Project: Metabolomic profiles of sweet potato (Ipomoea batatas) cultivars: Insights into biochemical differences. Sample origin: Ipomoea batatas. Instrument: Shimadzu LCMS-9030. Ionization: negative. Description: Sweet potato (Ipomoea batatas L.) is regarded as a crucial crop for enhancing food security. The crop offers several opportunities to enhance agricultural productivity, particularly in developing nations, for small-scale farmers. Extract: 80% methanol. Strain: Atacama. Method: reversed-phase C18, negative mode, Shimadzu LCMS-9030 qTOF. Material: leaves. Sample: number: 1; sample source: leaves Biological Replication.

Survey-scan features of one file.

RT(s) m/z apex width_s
96 498.0097 1.2e3 19
96 691.1530 1.8e3 5
96 443.0578 2.0e3 23
97 477.9543 2.0e3 7
99 116.9281 2.1e3 28
99 353.2233 1.0e3 4
100 375.0310 1.9e3 9
100 447.1155 1.6e3 7
100 366.0034 1.3e3 3
100 377.0786 1.3e3 3
100 315.0730 1.1e3 9
101 373.0336 4.2e3 8
101 383.0623 1.4e3 8
101 367.0042 1.3e3 2
102 366.0230 1.0e3 1
103 342.0916 4.5e3 14
105 190.9284 1.1e3 29
105 377.0808 1.0e3 3
106 219.0509 2.8e3 13
106 409.0761 1.5e3 12
107 366.9988 1.4e3 11
107 366.0047 1.9e3 8
108 386.9840 1.4e3 10
108 504.1449 1.3e3 22
110 789.2110 1.7e3 22
111 461.1311 1.6e3 15
113 173.0453 1.6e3 12
113 380.0672 1.0e3 13
114 312.0811 3.1e3 11
114 193.0506 1.0e3 20
115 379.0651 3.4e3 12
115 515.1413 2.0e3 11
116 369.0361 1.2e3 7
118 229.1557 1.2e3 8
120 343.1017 1.8e3 15
121 533.1313 1.9e3 17
122 344.1000 1.2e3 9
123 359.0774 1.6e3 13
123 339.1299 1.2e3 12
125 407.0592 1.3e3 10
